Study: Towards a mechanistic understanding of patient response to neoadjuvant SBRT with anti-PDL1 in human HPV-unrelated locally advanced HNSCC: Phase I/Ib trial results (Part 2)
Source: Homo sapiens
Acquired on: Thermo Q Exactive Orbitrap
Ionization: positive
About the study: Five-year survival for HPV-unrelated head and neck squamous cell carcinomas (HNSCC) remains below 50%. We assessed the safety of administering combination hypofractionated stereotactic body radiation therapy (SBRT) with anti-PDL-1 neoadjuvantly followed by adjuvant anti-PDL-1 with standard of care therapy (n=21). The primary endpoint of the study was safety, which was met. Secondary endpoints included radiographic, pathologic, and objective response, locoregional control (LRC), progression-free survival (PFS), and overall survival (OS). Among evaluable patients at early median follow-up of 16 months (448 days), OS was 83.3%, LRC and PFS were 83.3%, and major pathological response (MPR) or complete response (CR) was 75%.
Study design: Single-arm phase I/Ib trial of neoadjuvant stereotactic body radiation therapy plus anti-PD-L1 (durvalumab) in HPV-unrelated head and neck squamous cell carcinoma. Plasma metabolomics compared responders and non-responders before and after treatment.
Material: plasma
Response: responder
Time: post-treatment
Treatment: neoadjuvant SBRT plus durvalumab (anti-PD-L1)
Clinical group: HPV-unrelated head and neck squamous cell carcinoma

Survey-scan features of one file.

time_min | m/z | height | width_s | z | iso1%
1.15 | 83.068 | 7.1e4 | 24 | - | -
1.15 | 128.118 | 5.7e4 | 42 | - | -
1.15 | 149.988 | 3.4e4 | 24 | - | -
1.15 | 235.169 | 2.9e4 | 8 | - | -
1.15 | 234.133 | 2.4e4 | 1 | - | -
1.15 | 100.039 | 6.1e4 | 37 | - | -
1.15 | 94.546 | 4.4e4 | 5 | - | -
1.15 | 96.515 | 3.3e4 | 15 | - | -
1.16 | 125.964 | 4.3e4 | 52 | - | -
1.16 | 345.018 | 3.8e4 | 14 | - | -
1.16 | 325.220 | 2.6e4 | 5 | - | -
1.16 | 112.076 | 2.4e4 | 5 | - | -
1.16 | 136.925 | 2.2e4 | 2 | - | -
1.16 | 196.024 | 2.2e4 | 3 | - | -
1.17 | 201.008 | 1.4e5 | 18 | - | -
1.17 | 397.071 | 8.1e4 | 17 | - | -
1.17 | 167.056 | 4.1e4 | 11 | - | -
1.17 | 138.480 | 3.1e4 | 36 | - | -
1.17 | 119.014 | 2.7e4 | 2 | - | -
1.17 | 169.097 | 2.1e4 | 3 | - | -
1.18 | 160.076 | 5.8e4 | 5 | - | -
1.18 | 176.128 | 4.1e4 | 12 | - | -
1.18 | 132.035 | 3.8e4 | 7 | - | -
1.18 | 168.123 | 2.7e4 | 3 | - | -
1.19 | 152.036 | 2.4e4 | 12 | - | -
1.19 | 193.999 | 2.3e4 | 5 | - | -
1.20 | 130.008 | 2.8e5 | 47 | - | -
1.20 | 171.034 | 1.0e5 | 38 | - | -
1.20 | 224.076 | 7.3e4 | 13 | - | -
1.20 | 145.954 | 7.0e4 | 55 | - | -
1.20 | 242.034 | 6.5e4 | 13 | - | -
1.20 | 135.970 | 4.3e4 | 48 | - | -
1.20 | 124.978 | 2.8e4 | 6 | - | -
1.20 | 126.091 | 2.6e4 | 7 | - | -
1.20 | 197.992 | 2.6e4 | 5 | - | -
1.20 | 234.133 | 2.4e4 | 4 | - | -
1.20 | 86.079 | 1.9e4 | 2 | - | -
1.21 | 112.520 | 9.5e4 | 15 | - | -
1.21 | 252.071 | 6.4e4 | 10 | - | -
1.21 | 200.012 | 1.8e4 | 4 | - | -
1.21 | 389.988 | 2.5e4 | 6 | - | -
1.21 | 137.964 | 2.3e4 | 4 | - | -
1.22 | 99.014 | 4.0e4 | 14 | - | -
1.22 | 379.043 | 2.4e4 | 9 | - | -
1.22 | 159.006 | 2.4e4 | 3 | - | -
1.22 | 214.988 | 2.1e4 | 4 | - | -
1.22 | 75.063 | 2.0e4 | 5 | - | -
1.24 | 160.097 | 2.6e4 | 5 | - | -
1.24 | 94.065 | 2.6e4 | 13 | - | -
1.24 | 171.138 | 2.1e4 | 8 | - | -
1.24 | 301.141 | 2.0e4 | 4 | - | -
1.24 | 187.931 | 2.4e4 | 3 | - | -
1.24 | 112.076 | 2.1e4 | 6 | - | -
1.25 | 70.013 | 2.3e4 | 5 | - | -
1.25 | 155.993 | 4.2e4 | 11 | - | -
1.25 | 135.117 | 2.1e4 | 4 | - | -
1.25 | 716.022 | 2.0e4 | 3 | - | -
1.26 | 137.964 | 2.5e4 | 6 | - | -
1.26 | 97.065 | 2.3e4 | 10 | - | -
1.26 | 250.147 | 2.0e4 | 3 | - | -
1.26 | 98.096 | 1.8e4 | 4 | - | -
1.27 | 132.035 | 4.2e4 | 3 | - | -
1.27 | 199.999 | 3.9e4 | 44 | - | -
1.27 | 339.011 | 3.9e4 | 37 | - | -
1.27 | 493.995 | 3.0e4 | 26 | - | -
1.27 | 102.508 | 2.6e4 | 4 | - | -
1.27 | 127.112 | 2.4e4 | 11 | - | -
1.27 | 193.989 | 2.4e4 | 10 | - | -
1.27 | 140.011 | 2.3e4 | 3 | - | -
1.27 | 181.122 | 2.1e4 | 4 | - | -
1.27 | 286.143 | 4.1e4 | 8 | - | -
1.27 | 101.011 | 3.3e4 | 8 | - | -
1.27 | 213.185 | 2.3e4 | 10 | - | -
1.27 | 125.060 | 2.0e4 | 3 | - | -
1.28 | 99.055 | 7.0e4 | 53 | - | -
1.28 | 70.029 | 5.1e4 | 13 | - | -
1.28 | 116.082 | 2.4e4 | 12 | - | -
1.29 | 145.097 | 2.6e4 | 3 | - | -
1.29 | 179.093 | 4.1e4 | 22 | - | -
1.30 | 119.957 | 3.7e4 | 47 | - | -
1.30 | 119.014 | 2.4e4 | 2 | - | -
1.30 | 114.965 | 1.9e4 | 8 | - | -
1.31 | 116.972 | 1.7e5 | 51 | - | -
1.31 | 126.103 | 1.0e5 | 15 | - | -
1.31 | 102.536 | 2.6e4 | 1 | - | -
1.31 | 241.216 | 2.3e4 | 15 | - | -
1.31 | 111.080 | 2.2e4 | 4 | - | -
1.31 | 167.056 | 1.8e4 | 3 | - | -
1.32 | 351.021 | 3.2e4 | 4 | - | -
1.32 | 142.098 | 3.1e4 | 11 | - | -
1.32 | 209.154 | 2.7e4 | 4 | - | -
1.32 | 138.980 | 2.5e4 | 7 | - | -
1.32 | 139.098 | 2.1e4 | 3 | - | -
1.32 | 234.956 | 2.0e4 | 4 | - | -
1.33 | 98.071 | 8.4e4 | 23 | - | -
1.33 | 103.087 | 6.2e4 | 24 | - | -
1.33 | 117.066 | 5.4e4 | 17 | - | -
1.33 | 115.954 | 3.5e4 | 38 | - | -
1.33 | 86.084 | 3.2e4 | 22 | - | -
1.33 | 238.952 | 2.1e4 | 4 | - | -
1.33 | 124.097 | 2.0e4 | 3 | - | -
1.33 | 75.055 | 2.6e5 | 49 | - | -
1.33 | 95.044 | 3.2e4 | 20 | - | -
1.33 | 132.035 | 2.9e4 | 4 | - | -
1.33 | 288.004 | 2.3e4 | 2 | - | -
1.33 | 229.012 | 2.2e4 | 3 | - | -
1.34 | 99.014 | 4.9e4 | 5 | - | -
1.35 | 183.138 | 2.2e4 | 3 | - | -
1.35 | 200.996 | 2.3e4 | 12 | - | -
1.36 | 108.517 | 2.3e5 | 41 | - | -
1.36 | 187.985 | 2.8e4 | 14 | - | -
1.36 | 117.980 | 2.0e4 | 4 | - | -
1.36 | 83.038 | 1.8e4 | 3 | - | -
1.36 | 115.039 | 1.9e4 | 12 | - | -
1.37 | 97.514 | 5.7e4 | 27 | - | -
1.37 | 99.014 | 5.4e4 | 5 | - | -
1.37 | 124.039 | 2.8e4 | 14 | - | -
1.37 | 271.226 | 1.7e4 | 3 | - | -
1.38 | 131.974 | 1.6e5 | 36 | - | -
1.38 | 133.975 | 1.0e5 | 50 | - | -
1.38 | 148.977 | 9.3e4 | 29 | - | -
1.38 | 88.023 | 3.2e4 | 19 | - | -
1.38 | 167.963 | 3.2e4 | 15 | - | -
1.38 | 113.107 | 2.5e4 | 4 | - | -
1.38 | 229.012 | 2.2e4 | 4 | - | -
1.38 | 169.960 | 2.1e4 | 2 | - | -
1.38 | 115.050 | 2.0e4 | 2 | - | -
1.39 | 134.972 | 2.9e5 | 48 | - | -
1.39 | 118.967 | 1.0e5 | 51 | - | -
1.39 | 153.998 | 7.9e4 | 13 | - | -
1.39 | 357.008 | 5.3e4 | 9 | - | -
1.39 | 359.007 | 3.6e4 | 21 | - | -
1.39 | 390.988 | 2.5e4 | 3 | - | -
1.39 | 106.050 | 1.9e4 | 4 | - | -
1.39 | 84.960 | 1.9e4 | 3 | - | -
1.40 | 131.930 | 6.4e4 | 32 | - | -
1.40 | 141.979 | 5.1e4 | 22 | - | -
1.40 | 151.950 | 4.8e4 | 16 | - | -
1.40 | 124.978 | 2.3e4 | 6 | - | -
1.40 | 143.997 | 9.5e4 | 52 | - | -
1.40 | 167.977 | 6.4e4 | 21 | - | -
1.40 | 171.959 | 4.5e4 | 27 | - | -
1.40 | 180.951 | 3.7e4 | 12 | - | -
1.40 | 351.020 | 2.8e4 | 2 | - | -
1.40 | 77.999 | 2.7e4 | 9 | - | -
1.40 | 70.492 | 2.4e4 | 8 | - | -
1.40 | 137.060 | 1.9e4 | 3 | - | -
1.41 | 114.972 | 2.4e4 | 7 | - | -
1.41 | 69.070 | 2.3e4 | 21 | - | -
1.42 | 159.969 | 1.9e5 | 32 | - | -
1.42 | 194.975 | 6.6e4 | 14 | - | -
1.42 | 153.936 | 2.9e4 | 12 | - | -
1.42 | 124.097 | 2.6e4 | 6 | - | -
1.42 | 181.993 | 2.4e4 | 9 | - | -
1.42 | 122.096 | 2.1e4 | 6 | - | -
1.42 | 86.079 | 2.0e4 | 4 | - | -
1.43 | 176.953 | 2.4e5 | 49 | - | -
1.43 | 120.024 | 2.2e5 | 46 | - | -
1.43 | 151.035 | 2.0e5 | 50 | 1 | 11
1.43 | 190.979 | 1.7e5 | 15 | - | -
1.43 | 143.959 | 1.7e5 | 54 | - | -
1.43 | 161.970 | 1.6e5 | 51 | - | -
1.43 | 162.998 | 1.5e5 | 20 | - | -
1.43 | 148.019 | 1.5e5 | 43 | - | -
1.43 | 190.993 | 1.1e5 | 21 | - | -
1.43 | 176.972 | 9.3e4 | 32 | - | -
1.43 | 176.013 | 9.2e4 | 45 | - | -
1.43 | 112.520 | 8.4e4 | 22 | - | -
1.43 | 174.953 | 7.6e4 | 21 | - | -
1.43 | 151.941 | 7.5e4 | 51 | - | -
1.43 | 134.928 | 6.5e4 | 45 | - | -
1.43 | 136.062 | 5.5e4 | 14 | - | -
1.43 | 194.096 | 4.9e4 | 27 | - | -
1.43 | 199.001 | 3.8e4 | 38 | - | -
1.43 | 183.138 | 3.5e4 | 3 | - | -
1.43 | 199.169 | 3.2e4 | 36 | - | -
1.43 | 157.086 | 3.1e4 | 10 | - | -
1.43 | 197.153 | 2.1e4 | 2 | - | -
1.43 | 130.966 | 1.1e5 | 33 | - | -
1.43 | 152.939 | 1.0e5 | 45 | - | -
1.43 | 128.019 | 4.9e4 | 50 | - | -
1.43 | 102.536 | 3.4e4 | 6 | - | -
1.43 | 204.989 | 2.5e4 | 4 | - | -
1.43 | 214.988 | 2.4e4 | 6 | - | -
1.43 | 324.883 | 2.4e4 | 4 | - | -
1.43 | 162.112 | 2.4e4 | 5 | - | -
1.43 | 157.097 | 2.3e4 | 6 | - | -
1.43 | 137.079 | 2.2e4 | 6 | - | -
1.43 | 223.096 | 2.1e4 | 5 | - | -
1.43 | 138.980 | 2.0e4 | 3 | - | -
1.44 | 154.936 | 3.9e4 | 41 | - | -
1.44 | 235.169 | 2.6e4 | 26 | - | -
1.45 | 172.956 | 3.7e5 | 35 | - | -
1.45 | 177.952 | 2.2e5 | 48 | - | -
1.45 | 117.970 | 1.6e5 | 45 | - | -
1.45 | 199.029 | 9.9e4 | 38 | - | -
1.45 | 149.940 | 7.1e4 | 22 | - | -
1.45 | 182.948 | 3.5e4 | 13 | - | -
1.45 | 323.885 | 2.3e4 | 4 | - | -
1.45 | 115.039 | 2.3e4 | 4 | - | -
1.45 | 111.968 | 4.3e4 | 37 | - | -
1.45 | 116.966 | 3.4e4 | 17 | - | -
1.45 | 146.081 | 2.6e4 | 17 | - | -
1.46 | 130.123 | 2.9e4 | 16 | - | -
1.46 | 99.014 | 5.6e4 | 3 | - | -
1.46 | 155.991 | 2.5e4 | 5 | - | -
1.46 | 135.117 | 2.3e4 | 10 | - | -
1.46 | 174.113 | 2.3e4 | 6 | - | -
1.47 | 126.091 | 2.8e4 | 6 | - | -
1.47 | 234.133 | 2.6e4 | 19 | - | -
1.47 | 209.153 | 2.2e4 | 7 | - | -
1.47 | 114.971 | 2.1e4 | 4 | - | -
1.48 | 148.097 | 6.6e4 | 17 | - | -
1.48 | 159.113 | 3.3e4 | 17 | - | -
1.48 | 104.107 | 2.9e5 | 15 | - | -
1.48 | 86.096 | 2.9e5 | 15 | - | -
1.48 | 125.107 | 1.5e5 | 17 | - | -
1.48 | 192.976 | 9.4e4 | 15 | - | -
1.48 | 144.138 | 9.3e4 | 14 | - | -
1.48 | 143.118 | 9.0e4 | 15 | - | -
1.48 | 145.134 | 8.7e4 | 15 | - | -
1.48 | 117.102 | 7.4e4 | 15 | - | -
1.48 | 163.965 | 6.2e4 | 45 | - | -
1.48 | 141.102 | 5.5e4 | 7 | - | -
1.48 | 127.123 | 4.8e4 | 15 | - | -
1.48 | 120.102 | 4.3e4 | 14 | - | -
1.48 | 160.133 | 3.9e4 | 14 | - | -
1.48 | 157.994 | 3.6e4 | 7 | - | -
1.48 | 101.012 | 3.2e4 | 12 | - | -
1.48 | 118.065 | 3.1e4 | 25 | - | -
1.48 | 208.039 | 2.9e4 | 7 | - | -
1.48 | 180.034 | 2.7e4 | 12 | - | -
1.48 | 98.096 | 2.4e4 | 5 | - | -
1.48 | 173.117 | 2.4e4 | 12 | - | -
1.48 | 156.102 | 2.3e4 | 4 | - | -
1.49 | 149.953 | 8.8e4 | 15 | - | -
1.49 | 138.986 | 7.8e4 | 21 | - | -
1.49 | 255.232 | 6.0e4 | 57 | - | -
1.49 | 92.071 | 3.4e4 | 17 | - | -
1.49 | 196.045 | 3.3e4 | 10 | - | -
1.49 | 139.087 | 3.2e4 | 20 | - | -
1.49 | 94.545 | 2.3e4 | 5 | - | -
1.49 | 299.105 | 2.0e4 | 3 | - | -
1.49 | 132.035 | 4.8e4 | 9 | - | -
1.49 | 116.082 | 2.3e4 | 3 | - | -
1.50 | 101.011 | 3.2e4 | 2 | - | -
1.50 | 153.949 | 3.1e4 | 15 | - | -
1.51 | 227.200 | 3.1e4 | 26 | - | -
1.51 | 181.033 | 3.1e4 | 13 | - | -
1.51 | 222.081 | 3.0e4 | 12 | - | -
1.51 | 224.039 | 2.6e4 | 11 | - | -
1.51 | 112.076 | 2.4e4 | 14 | - | -
1.51 | 250.941 | 2.3e4 | 2 | - | -
1.51 | 209.092 | 1.6e5 | 8 | - | -
1.51 | 162.149 | 6.3e4 | 13 | - | -
1.51 | 192.065 | 4.6e4 | 10 | - | -
1.51 | 169.997 | 3.0e4 | 31 | - | -
1.51 | 123.117 | 2.7e4 | 13 | - | -
1.51 | 170.961 | 2.4e4 | 10 | - | -
1.52 | 155.974 | 4.7e4 | 54 | - | -
1.52 | 116.524 | 2.6e4 | 10 | - | -
1.52 | 168.123 | 2.5e4 | 5 | - | -
1.52 | 193.989 | 2.5e4 | 7 | - | -
1.54 | 176.128 | 3.3e4 | 7 | - | -
1.54 | 371.000 | 2.5e4 | 15 | - | -
1.54 | 129.055 | 2.5e4 | 23 | - | -
1.54 | 226.073 | 3.4e4 | 9 | - | -
1.54 | 223.096 | 2.6e4 | 6 | - | -
1.55 | 88.503 | 5.4e4 | 43 | - | -
1.55 | 229.055 | 3.9e4 | 14 | - | -
1.55 | 133.097 | 2.8e4 | 10 | - | -
1.55 | 266.086 | 2.6e4 | 7 | - | -
1.56 | 115.039 | 2.3e4 | 3 | - | -
1.56 | 250.147 | 2.3e4 | 3 | - | -
1.56 | 211.169 | 2.1e4 | 4 | - | -
1.56 | 91.054 | 1.8e4 | 3 | - | -
1.56 | 224.076 | 2.8e5 | 12 | - | -
1.56 | 182.029 | 2.4e5 | 15 | - | -
1.56 | 100.967 | 9.6e4 | 54 | - | -
1.56 | 169.097 | 3.8e4 | 18 | - | -
1.56 | 223.080 | 3.1e4 | 8 | - | -
1.56 | 96.515 | 2.7e4 | 11 | - | -
1.56 | 403.968 | 2.4e4 | 8 | - | -
1.56 | 144.043 | 2.3e4 | 8 | - | -
1.56 | 114.965 | 2.2e4 | 9 | - | -
1.56 | 331.053 | 2.2e4 | 6 | - | -
1.56 | 174.112 | 2.1e4 | 3 | - | -
1.57 | 252.071 | 2.3e5 | 17 | - | -
1.57 | 210.024 | 9.7e4 | 17 | - | -
1.57 | 101.012 | 3.8e4 | 6 | - | -
1.57 | 250.075 | 2.9e4 | 12 | - | -
1.57 | 251.074 | 2.7e4 | 10 | - | -
1.57 | 137.096 | 2.6e4 | 20 | - | -
1.57 | 137.060 | 1.9e4 | 3 | - | -
1.57 | 138.980 | 2.3e4 | 1 | - | -
1.58 | 99.014 | 5.4e4 | 8 | - | -
1.58 | 493.995 | 2.0e4 | 2 | - | -
1.59 | 132.957 | 1.4e5 | 42 | - | -
1.60 | 118.978 | 3.6e4 | 34 | - | -
1.60 | 159.102 | 2.0e4 | 7 | - | -
1.60 | 102.536 | 1.9e4 | 2 | - | -
1.61 | 164.136 | 9.6e4 | 60 | - | -
1.61 | 162.112 | 2.6e4 | 8 | - | -
1.61 | 129.055 | 2.5e4 | 4 | - | -
1.61 | 214.988 | 2.4e4 | 7 | - | -
1.61 | 197.153 | 2.1e4 | 9 | - | -
1.62 | 189.959 | 6.7e4 | 23 | - | -
1.62 | 369.351 | 3.1e4 | 26 | - | -
1.62 | 204.989 | 2.8e4 | 13 | - | -
1.62 | 140.068 | 2.2e4 | 5 | - | -
1.62 | 193.989 | 2.2e4 | 3 | - | -
1.62 | 224.128 | 8.1e4 | 12 | - | -
1.62 | 391.986 | 3.5e4 | 10 | - | -
1.62 | 181.122 | 2.9e4 | 23 | - | -
1.62 | 157.086 | 2.7e4 | 2 | - | -
1.62 | 229.011 | 2.7e4 | 9 | - | -
1.62 | 234.170 | 2.2e4 | 8 | - | -
1.62 | 209.153 | 2.2e4 | 4 | - | -
1.62 | 156.102 | 2.1e4 | 8 | - | -
1.62 | 312.020 | 2.1e4 | 3 | - | -
1.63 | 193.965 | 5.6e4 | 43 | - | -
1.63 | 211.136 | 4.0e4 | 24 | - | -
1.63 | 220.051 | 2.9e4 | 14 | - | -
1.63 | 126.055 | 2.7e4 | 29 | - | -
1.63 | 135.117 | 2.5e4 | 9 | - | -
1.63 | 118.065 | 2.2e4 | 3 | - | -
1.64 | 200.972 | 3.5e5 | 53 | - | -
1.64 | 139.075 | 7.2e4 | 56 | - | -
1.64 | 173.117 | 2.6e4 | 6 | - | -
1.64 | 80.948 | 2.4e4 | 4 | - | -
1.64 | 101.011 | 2.8e4 | 1 | - | -
1.64 | 489.958 | 2.5e4 | 6 | - | -
1.64 | 114.971 | 2.5e4 | 8 | - | -
1.64 | 117.980 | 1.8e4 | 4 | - | -
1.65 | 70.492 | 2.3e4 | 2 | - | -
1.65 | 115.039 | 2.2e4 | 6 | - | -
1.65 | 171.993 | 3.0e5 | 41 | - | -
1.65 | 156.966 | 3.8e4 | 33 | - | -
1.65 | 97.040 | 3.7e4 | 25 | - | -
1.65 | 173.081 | 2.6e4 | 3 | - | -
1.65 | 137.079 | 2.3e4 | 6 | - | -
1.65 | 252.943 | 2.2e4 | 2 | - | -
1.66 | 333.914 | 3.6e4 | 29 | - | -
1.66 | 132.035 | 3.5e4 | 8 | - | -
1.66 | 204.123 | 3.1e4 | 3 | - | -
1.66 | 230.982 | 2.5e4 | 5 | - | -
1.66 | 211.169 | 2.1e4 | 3 | - | -
1.67 | 252.174 | 1.8e4 | 4 | - | -
1.68 | 291.951 | 3.6e4 | 29 | - | -
1.68 | 289.980 | 2.8e4 | 3 | - | -
1.68 | 125.071 | 8.3e4 | 5 | - | -
1.68 | 118.122 | 2.9e4 | 3 | - | -
1.68 | 96.515 | 2.3e4 | 3 | - | -
1.69 | 138.980 | 2.1e4 | 5 | - | -
1.70 | 186.956 | 2.1e5 | 31 | - | -
1.70 | 247.166 | 1.4e5 | 1 | - | -
1.70 | 129.102 | 1.1e5 | 1 | - | -
1.70 | 222.112 | 3.5e4 | 2 | - | -
1.70 | 299.105 | 2.3e4 | 4 | - | -
1.70 | 122.096 | 3.6e5 | 1 | - | -
1.70 | 227.102 | 3.0e5 | 1 | - | -
1.70 | 111.984 | 1.7e5 | 25 | - | -
1.70 | 151.097 | 1.5e5 | 6 | - | -
1.70 | 242.982 | 1.4e5 | 53 | - | -
1.70 | 208.133 | 9.1e4 | 2 | - | -
1.70 | 227.983 | 8.3e4 | 28 | - | -
1.70 | 138.055 | 4.0e4 | 4 | - | -
1.70 | 204.967 | 2.7e4 | 3 | - | -
1.70 | 124.977 | 2.0e4 | 2 | - | -
1.71 | 220.118 | 2.4e5 | 2 | - | -
1.71 | 206.139 | 2.1e5 | 2 | - | -
1.71 | 709.935 | 1.6e5 | 1 | - | -
1.71 | 828.090 | 1.4e5 | 1 | - | -
1.71 | 231.084 | 6.5e4 | 1 | - | -
1.71 | 91.006 | 3.4e5 | 3 | - | -
1.71 | 148.953 | 1.8e5 | 1 | - | -
1.71 | 192.138 | 1.8e5 | 1 | - | -
1.71 | 710.077 | 1.6e5 | 1 | - | -
1.71 | 100.513 | 1.3e5 | 53 | - | -
1.71 | 98.961 | 1.3e5 | 63 | - | -
1.71 | 828.257 | 1.2e5 | 1 | - | -
1.71 | 709.791 | 1.2e5 | 1 | - | -
1.71 | 356.009 | 1.1e5 | 13 | - | -
1.71 | 178.949 | 1.0e5 | 24 | - | -
1.71 | 182.962 | 1.0e5 | 16 | - | -
1.71 | 165.031 | 8.9e4 | 28 | - | -
1.71 | 166.086 | 8.3e4 | 2 | - | -
1.71 | 389.988 | 7.5e4 | 2 | - | -
1.71 | 213.098 | 4.6e4 | 1 | - | -
1.71 | 131.070 | 3.4e4 | 5 | - | -
1.72 | 145.979 | 3.3e5 | 2 | - | -
1.72 | 150.128 | 3.3e5 | 3 | - | -
1.72 | 219.043 | 2.7e5 | 2 | - | -
1.72 | 126.091 | 2.5e5 | 2 | - | -
1.72 | 117.959 | 2.2e5 | 53 | - | -
1.72 | 191.978 | 2.2e5 | 2 | - | -
1.72 | 354.012 | 2.1e5 | 13 | - | -
1.72 | 180.159 | 1.9e5 | 3 | - | -
1.72 | 247.128 | 1.7e5 | 1 | - | -
1.72 | 147.977 | 1.2e5 | 2 | - | -
